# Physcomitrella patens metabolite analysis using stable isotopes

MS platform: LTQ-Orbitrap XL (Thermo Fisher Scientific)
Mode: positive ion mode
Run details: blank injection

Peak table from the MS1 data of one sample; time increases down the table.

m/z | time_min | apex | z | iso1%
718.474 | 47.67 | 5.5e3 | - | -
610.344 | 47.67 | 5.4e3 | - | -
865.267 | 47.67 | 5.0e3 | - | -
766.532 | 47.71 | 1.0e4 | - | -
383.400 | 47.71 | 9.7e3 | - | -
301.201 | 47.71 | 6.9e3 | - | -
434.239 | 47.71 | 6.7e3 | - | -
527.283 | 47.71 | 5.6e3 | - | -
662.448 | 47.75 | 6.5e3 | - | -
616.406 | 47.75 | 6.0e3 | - | -
675.676 | 47.79 | 1.2e4 | - | -
321.315 | 47.79 | 7.8e3 | - | -
528.426 | 47.79 | 6.0e3 | - | -
436.270 | 47.79 | 5.7e3 | - | -
722.433 | 47.79 | 4.7e3 | - | -
486.416 | 47.79 | 4.7e3 | - | -
486.343 | 47.79 | 4.4e3 | - | -
313.227 | 47.83 | 2.1e4 | - | -
316.248 | 47.83 | 8.6e3 | - | -
462.343 | 47.83 | 8.2e3 | - | -
482.405 | 47.83 | 7.6e3 | - | -
459.416 | 47.83 | 6.5e3 | - | -
460.364 | 47.83 | 6.0e3 | - | -
714.552 | 47.83 | 5.5e3 | - | -
416.265 | 47.83 | 5.4e3 | - | -
416.337 | 47.87 | 8.2e3 | - | -
474.306 | 47.87 | 5.6e3 | - | -
414.358 | 47.91 | 9.1e3 | - | -
468.441 | 47.91 | 7.4e3 | - | -
688.463 | 47.91 | 7.1e3 | - | -
429.089 | 47.91 | 5.2e3 | - | -
514.323 | 47.91 | 5.1e3 | - | -
456.281 | 47.95 | 8.9e3 | - | -
390.285 | 47.95 | 7.7e3 | - | -
600.411 | 47.95 | 7.2e3 | - | -
660.505 | 47.95 | 7.1e3 | - | -
406.353 | 47.95 | 7.0e3 | - | -
574.359 | 47.95 | 6.4e3 | - | -
558.400 | 47.95 | 5.2e3 | - | -
617.446 | 47.95 | 5.2e3 | - | -
200.972 | 47.95 | 5.0e3 | - | -
722.505 | 47.99 | 1.9e4 | 1 | 33
338.353 | 47.99 | 1.5e4 | - | -
650.627 | 47.99 | 9.3e3 | - | -
188.623 | 47.99 | 8.6e3 | - | -
188.626 | 47.99 | 8.6e3 | - | -
188.633 | 47.99 | 8.3e3 | - | -
658.235 | 47.99 | 8.2e3 | - | -
670.328 | 47.99 | 8.1e3 | - | -
188.637 | 47.99 | 8.0e3 | - | -
188.631 | 47.99 | 7.8e3 | - | -
648.432 | 47.99 | 7.7e3 | - | -
188.640 | 47.99 | 7.5e3 | - | -
188.617 | 47.99 | 7.1e3 | - | -
758.276 | 47.99 | 6.7e3 | - | -
424.291 | 47.99 | 6.7e3 | - | -
570.349 | 47.99 | 6.5e3 | - | -
273.167 | 47.99 | 6.4e3 | - | -
474.343 | 47.99 | 6.3e3 | - | -
430.353 | 47.99 | 5.7e3 | - | -
338.361 | 47.99 | 5.4e3 | - | -
353.145 | 47.99 | 5.0e3 | - | -
434.239 | 47.99 | 4.9e3 | - | -
438.285 | 48.04 | 3.2e4 | - | -
316.285 | 48.04 | 3.1e4 | - | -
636.359 | 48.04 | 2.7e4 | - | -
539.146 | 48.04 | 1.8e4 | - | -
406.325 | 48.04 | 1.2e4 | - | -
170.096 | 48.04 | 1.2e4 | - | -
638.375 | 48.04 | 1.2e4 | - | -
684.562 | 48.04 | 1.0e4 | - | -
374.098 | 48.04 | 8.9e3 | - | -
436.291 | 48.04 | 8.3e3 | - | -
400.306 | 48.04 | 7.8e3 | - | -
550.395 | 48.04 | 7.5e3 | - | -
188.645 | 48.04 | 7.3e3 | - | -
450.321 | 48.04 | 6.5e3 | - | -
638.411 | 48.04 | 6.5e3 | - | -
445.364 | 48.04 | 5.9e3 | - | -
382.244 | 48.04 | 5.9e3 | - | -
399.347 | 48.04 | 5.2e3 | - | -
188.606 | 48.04 | 5.0e3 | - | -
557.172 | 48.08 | 2.3e4 | - | -
414.431 | 48.08 | 9.7e3 | - | -
526.395 | 48.08 | 7.5e3 | - | -
606.421 | 48.08 | 6.8e3 | - | -
188.648 | 48.08 | 6.2e3 | - | -
458.384 | 48.08 | 5.9e3 | - | -
602.390 | 48.08 | 5.6e3 | - | -
570.458 | 48.08 | 4.6e3 | - | -
527.283 | 48.12 | 7.9e3 | - | -
518.296 | 48.12 | 7.1e3 | - | -
523.331 | 48.16 | 1.5e4 | - | -
478.410 | 48.16 | 1.3e4 | - | -
694.401 | 48.16 | 1.1e4 | - | -
746.506 | 48.16 | 7.7e3 | - | -
592.457 | 48.16 | 6.8e3 | - | -
478.265 | 48.16 | 6.0e3 | - | -
678.479 | 48.20 | 2.3e4 | 1 | 40
460.327 | 48.20 | 1.1e4 | - | -
414.322 | 48.20 | 6.1e3 | - | -
703.519 | 48.20 | 5.4e3 | - | -
516.354 | 48.20 | 5.0e3 | - | -
744.563 | 48.20 | 4.7e3 | - | -
280.264 | 48.24 | 1.5e4 | - | -
908.652 | 48.24 | 1.2e4 | - | -
522.364 | 48.24 | 1.1e4 | - | -
450.379 | 48.24 | 1.1e4 | - | -
494.333 | 48.24 | 8.5e3 | - | -
606.349 | 48.24 | 7.7e3 | - | -
188.626 | 48.24 | 7.4e3 | - | -
510.401 | 48.24 | 7.4e3 | - | -
188.643 | 48.24 | 6.7e3 | - | -
530.369 | 48.24 | 6.5e3 | - | -
404.228 | 48.24 | 6.4e3 | - | -
592.405 | 48.24 | 5.6e3 | - | -
298.274 | 48.28 | 2.8e4 | - | -
328.275 | 48.28 | 1.7e4 | - | -
482.369 | 48.28 | 9.9e3 | - | -
714.552 | 48.28 | 6.7e3 | - | -
486.343 | 48.28 | 5.9e3 | - | -
582.385 | 48.33 | 8.8e3 | - | -
460.363 | 48.33 | 7.6e3 | - | -
452.249 | 48.33 | 6.1e3 | - | -
503.108 | 48.33 | 6.0e3 | - | -
530.318 | 48.33 | 4.5e3 | - | -
634.453 | 48.37 | 3.0e4 | 1 | 32
562.359 | 48.37 | 2.8e4 | 1 | 39
358.295 | 48.37 | 1.9e4 | - | -
689.504 | 48.37 | 8.7e3 | - | -
374.290 | 48.37 | 8.4e3 | - | -
760.521 | 48.37 | 7.7e3 | - | -
537.346 | 48.37 | 7.3e3 | - | -
332.207 | 48.37 | 6.7e3 | - | -
188.633 | 48.37 | 6.3e3 | - | -
773.615 | 48.37 | 6.2e3 | - | -
450.322 | 48.37 | 6.1e3 | - | -
562.432 | 48.37 | 5.5e3 | - | -
373.098 | 48.41 | 3.4e4 | - | -
568.192 | 48.41 | 1.5e4 | - | -
864.626 | 48.41 | 1.3e4 | 1 | 70
674.448 | 48.41 | 8.7e3 | - | -
438.343 | 48.41 | 7.0e3 | - | -
556.421 | 48.41 | 6.3e3 | - | -
804.547 | 48.41 | 6.0e3 | - | -
588.374 | 48.41 | 5.6e3 | - | -
810.638 | 48.45 | 9.5e3 | - | -
732.490 | 48.45 | 6.1e3 | - | -
224.989 | 48.45 | 6.0e3 | - | -
622.416 | 48.45 | 5.6e3 | - | -
368.425 | 48.50 | 3.0e4 | 1 | 32
149.023 | 48.50 | 2.3e4 | - | -
466.374 | 48.50 | 1.4e4 | - | -
198.166 | 48.50 | 9.8e3 | - | -
470.384 | 48.50 | 8.0e3 | - | -
472.327 | 48.50 | 7.5e3 | - | -
532.312 | 48.50 | 6.2e3 | - | -
450.394 | 48.54 | 1.3e4 | - | -
473.359 | 48.54 | 1.2e4 | - | -
570.349 | 48.54 | 7.3e3 | - | -
400.306 | 48.54 | 6.2e3 | - | -
516.302 | 48.54 | 6.0e3 | - | -
344.243 | 48.58 | 1.5e4 | - | -
684.344 | 48.58 | 1.4e4 | - | -
622.380 | 48.58 | 1.1e4 | - | -
612.359 | 48.58 | 8.1e3 | - | -
404.319 | 48.58 | 7.8e3 | - | -
416.301 | 48.58 | 7.0e3 | - | -
694.401 | 48.58 | 6.9e3 | - | -
560.343 | 48.58 | 6.5e3 | - | -
172.956 | 48.58 | 6.0e3 | - | -
548.307 | 48.58 | 5.8e3 | - | -
590.427 | 48.63 | 3.0e4 | 1 | 30
471.424 | 48.63 | 2.9e4 | - | -
820.600 | 48.63 | 2.5e4 | 1 | 47
520.138 | 48.63 | 2.2e4 | - | -
491.369 | 48.63 | 2.0e4 | - | -
732.225 | 48.63 | 1.0e4 | - | -
330.264 | 48.63 | 9.8e3 | - | -
716.531 | 48.63 | 7.8e3 | - | -
510.328 | 48.63 | 7.6e3 | - | -
744.562 | 48.63 | 5.1e3 | - | -
516.482 | 48.67 | 2.6e4 | - | -
699.552 | 48.67 | 2.3e4 | 1 | 43
538.149 | 48.67 | 2.1e4 | - | -
714.515 | 48.67 | 7.2e3 | - | -
482.405 | 48.67 | 6.8e3 | - | -
521.136 | 48.71 | 1.9e4 | - | -
414.285 | 48.71 | 1.3e4 | - | -
538.359 | 48.71 | 1.2e4 | - | -
548.416 | 48.71 | 8.8e3 | - | -
378.322 | 48.71 | 7.2e3 | - | -
270.243 | 48.71 | 7.2e3 | - | -
650.448 | 48.71 | 6.6e3 | - | -
612.593 | 48.71 | 6.1e3 | - | -
430.353 | 48.71 | 5.8e3 | - | -
713.576 | 48.71 | 5.8e3 | - | -
414.358 | 48.76 | 1.5e4 | - | -
452.301 | 48.76 | 1.4e4 | - | -
266.233 | 48.76 | 7.3e3 | - | -
848.573 | 48.76 | 7.3e3 | - | -
546.400 | 48.80 | 2.7e4 | 1 | 33
574.432 | 48.80 | 1.7e4 | - | -
474.343 | 48.80 | 1.1e4 | - | -
594.385 | 48.80 | 9.3e3 | - | -
460.364 | 48.80 | 9.0e3 | - | -
676.463 | 48.80 | 8.0e3 | - | -
642.566 | 48.80 | 8.0e3 | - | -
402.249 | 48.80 | 7.6e3 | - | -
708.417 | 48.80 | 6.6e3 | - | -
602.390 | 48.80 | 5.8e3 | - | -
528.390 | 48.80 | 5.3e3 | - | -
776.573 | 48.85 | 3.3e4 | 1 | 57
283.263 | 48.85 | 1.2e4 | - | -
492.403 | 48.85 | 1.0e4 | - | -
436.291 | 48.85 | 1.0e4 | - | -
624.359 | 48.85 | 8.7e3 | - | -
438.379 | 48.85 | 8.4e3 | - | -
484.312 | 48.85 | 8.2e3 | - | -
642.576 | 48.85 | 8.1e3 | - | -
702.479 | 48.85 | 7.7e3 | - | -
562.432 | 48.85 | 7.1e3 | - | -
614.375 | 48.85 | 7.0e3 | - | -
544.385 | 48.85 | 6.9e3 | - | -
500.431 | 48.85 | 6.7e3 | - | -
580.333 | 48.85 | 6.4e3 | - | -
537.347 | 48.85 | 6.4e3 | - | -
436.342 | 48.85 | 6.2e3 | - | -
774.537 | 48.85 | 6.1e3 | - | -
485.404 | 48.85 | 6.1e3 | - | -
820.542 | 48.85 | 5.8e3 | - | -
866.264 | 48.85 | 5.8e3 | - | -
406.325 | 48.89 | 1.2e4 | - | -
577.378 | 48.89 | 1.0e4 | - | -
472.364 | 48.93 | 1.5e4 | - | -
558.169 | 48.93 | 9.1e3 | - | -
565.378 | 48.93 | 8.0e3 | - | -
516.302 | 48.93 | 5.8e3 | - | -
590.390 | 48.98 | 2.9e4 | - | -
501.427 | 48.98 | 1.2e4 | - | -
670.468 | 48.98 | 9.9e3 | - | -
732.456 | 48.98 | 5.2e3 | - | -
834.558 | 49.02 | 1.3e4 | 1 | 49
806.526 | 49.02 | 9.6e3 | - | -
434.312 | 49.02 | 8.5e3 | - | -
506.369 | 49.02 | 5.4e3 | - | -
414.322 | 49.07 | 3.1e4 | - | -
502.374 | 49.07 | 2.3e4 | - | -
530.405 | 49.07 | 2.0e4 | - | -
459.379 | 49.07 | 2.0e4 | - | -
456.369 | 49.07 | 1.3e4 | - | -
477.354 | 49.07 | 1.0e4 | - | -
554.354 | 49.07 | 9.4e3 | - | -
539.416 | 49.07 | 8.5e3 | - | -
760.579 | 49.07 | 6.9e3 | - | -
408.329 | 49.07 | 6.0e3 | - | -
490.338 | 49.11 | 2.3e4 | - | -
389.337 | 49.11 | 2.1e4 | 1 | 38
864.625 | 49.15 | 1.7e4 | - | -
666.406 | 49.15 | 1.5e4 | - | -
458.348 | 49.15 | 1.2e4 | - | -
570.422 | 49.15 | 8.7e3 | - | -
378.249 | 49.15 | 7.8e3 | - | -
544.458 | 49.15 | 5.8e3 | - | -
928.267 | 49.15 | 5.7e3 | - | -
314.269 | 49.20 | 2.3e4 | - | -
486.379 | 49.20 | 1.7e4 | - | -
640.536 | 49.20 | 9.9e3 | - | -
584.473 | 49.20 | 7.7e3 | - | -
608.437 | 49.20 | 7.3e3 | - | -
444.332 | 49.20 | 7.0e3 | - | -
465.377 | 49.20 | 6.6e3 | - | -
586.344 | 49.20 | 6.6e3 | - | -
482.311 | 49.24 | 2.3e4 | - | -
459.343 | 49.24 | 1.0e4 | - | -
378.322 | 49.24 | 8.7e3 | - | -
664.427 | 49.24 | 6.2e3 | - | -
516.353 | 49.24 | 5.5e3 | - | -
316.285 | 49.29 | 1.3e4 | - | -
810.639 | 49.29 | 7.9e3 | - | -
399.347 | 49.29 | 7.4e3 | - | -
585.203 | 49.29 | 7.4e3 | - | -
526.483 | 49.29 | 6.7e3 | - | -
404.228 | 49.29 | 6.4e3 | - | -
688.463 | 49.29 | 6.3e3 | - | -
658.452 | 49.29 | 5.8e3 | - | -
883.277 | 49.29 | 5.8e3 | - | -
526.395 | 49.33 | 1.2e4 | - | -
554.427 | 49.33 | 9.6e3 | - | -
448.382 | 49.33 | 7.5e3 | - | -
394.316 | 49.33 | 7.5e3 | - | -
474.307 | 49.33 | 5.8e3 | - | -
820.600 | 49.37 | 1.9e4 | - | -
358.259 | 49.37 | 1.3e4 | - | -
442.353 | 49.37 | 1.1e4 | - | -
198.162 | 49.37 | 1.0e4 | - | -
574.468 | 49.37 | 8.5e3 | - | -
700.573 | 49.37 | 8.4e3 | - | -
506.369 | 49.37 | 8.0e3 | - | -
502.338 | 49.37 | 7.0e3 | - | -
786.308 | 49.37 | 6.7e3 | - | -
639.557 | 49.37 | 6.3e3 | - | -
403.317 | 49.42 | 2.5e4 | - | -
434.384 | 49.42 | 1.9e4 | - | -
510.400 | 49.42 | 1.4e4 | - | -
482.369 | 49.42 | 1.3e4 | - | -
658.236 | 49.42 | 7.4e3 | - | -
624.396 | 49.42 | 6.8e3 | - | -
750.500 | 49.42 | 6.7e3 | - | -
576.338 | 49.42 | 6.3e3 | - | -
558.473 | 49.42 | 6.1e3 | - | -
656.546 | 49.42 | 6.1e3 | - | -
188.634 | 49.42 | 5.5e3 | - | -
361.306 | 49.46 | 3.4e4 | - | -
419.316 | 49.46 | 3.2e4 | - | -
135.080 | 49.46 | 2.8e4 | - | -
417.332 | 49.46 | 2.5e4 | - | -
347.291 | 49.46 | 2.4e4 | - | -
155.107 | 49.46 | 2.2e4 | - | -
153.091 | 49.46 | 1.9e4 | - | -
372.275 | 49.46 | 1.9e4 | - | -
406.353 | 49.46 | 1.0e4 | - | -
500.359 | 49.46 | 8.7e3 | - | -
500.322 | 49.46 | 5.8e3 | - | -
398.327 | 49.50 | 1.1e4 | - | -
200.164 | 49.55 | 2.2e4 | - | -
438.343 | 49.55 | 1.4e4 | - | -
226.159 | 49.55 | 1.2e4 | - | -
362.218 | 49.55 | 7.0e3 | - | -
642.630 | 49.55 | 6.6e3 | - | -
712.609 | 49.55 | 5.8e3 | - | -
776.573 | 49.59 | 2.3e4 | - | -
568.530 | 49.59 | 2.1e4 | - | -
672.526 | 49.59 | 1.2e4 | - | -
486.343 | 49.59 | 8.5e3 | - | -
472.400 | 49.59 | 7.6e3 | - | -
422.348 | 49.64 | 2.3e4 | - | -
706.510 | 49.64 | 2.0e4 | 1 | 34
531.401 | 49.64 | 1.3e4 | - | -
670.562 | 49.64 | 8.4e3 | - | -
299.258 | 49.64 | 7.7e3 | - | -
660.505 | 49.64 | 6.5e3 | - | -
706.474 | 49.64 | 6.4e3 | - | -
548.343 | 49.68 | 1.9e4 | - | -
420.319 | 49.68 | 1.1e4 | - | -
534.400 | 49.68 | 7.8e3 | - | -
528.302 | 49.68 | 6.7e3 | - | -
388.270 | 49.68 | 5.9e3 | - | -
476.358 | 49.72 | 3.0e4 | - | -
394.259 | 49.72 | 3.0e4 | - | -
491.369 | 49.72 | 2.1e4 | - | -
678.479 | 49.72 | 2.0e4 | - | -
594.157 | 49.72 | 1.4e4 | - | -
551.362 | 49.72 | 1.1e4 | - | -
565.378 | 49.72 | 8.8e3 | - | -
442.389 | 49.72 | 7.8e3 | - | -
456.281 | 49.72 | 7.8e3 | - | -
540.499 | 49.72 | 7.7e3 | - | -
590.354 | 49.72 | 7.0e3 | - | -
704.224 | 49.72 | 6.4e3 | - | -
542.442 | 49.72 | 6.2e3 | - | -
682.401 | 49.72 | 6.1e3 | - | -
186.149 | 49.77 | 2.1e4 | - | -
683.362 | 49.77 | 1.7e4 | - | -
406.325 | 49.77 | 1.3e4 | - | -
646.417 | 49.77 | 7.6e3 | - | -
402.322 | 49.77 | 5.6e3 | - | -
600.447 | 49.81 | 3.5e4 | 1 | 39
430.353 | 49.81 | 1.7e4 | - | -
628.500 | 49.81 | 1.6e4 | - | -
298.274 | 49.81 | 1.5e4 | - | -
446.348 | 49.81 | 8.0e3 | - | -
582.349 | 49.81 | 7.0e3 | - | -
590.463 | 49.81 | 6.7e3 | - | -
444.332 | 49.85 | 2.1e4 | - | -
648.396 | 49.85 | 1.8e4 | - | -
596.510 | 49.85 | 1.1e4 | - | -
702.479 | 49.85 | 9.2e3 | - | -
464.359 | 49.85 | 9.2e3 | - | -
750.414 | 49.85 | 8.2e3 | - | -
622.380 | 49.85 | 7.3e3 | - | -
659.223 | 49.90 | 2.3e4 | 1 | 45
610.380 | 49.90 | 1.0e4 | - | -
654.406 | 49.90 | 8.3e3 | - | -
664.427 | 49.90 | 7.7e3 | - | -
660.468 | 49.94 | 2.6e4 | 1 | 37
578.354 | 49.94 | 2.0e4 | - | -
572.416 | 49.94 | 1.8e4 | - | -
550.323 | 49.94 | 1.6e4 | - | -
619.425 | 49.94 | 1.2e4 | - | -
662.448 | 49.94 | 1.1e4 | - | -
524.307 | 49.94 | 1.1e4 | - | -
198.167 | 49.94 | 1.1e4 | - | -
617.445 | 49.94 | 8.5e3 | - | -
554.354 | 49.94 | 8.4e3 | - | -
644.207 | 49.94 | 8.2e3 | - | -
548.416 | 49.94 | 7.8e3 | - | -
732.490 | 49.94 | 7.6e3 | - | -
422.239 | 49.94 | 7.2e3 | - | -
444.368 | 49.94 | 5.5e3 | - | -
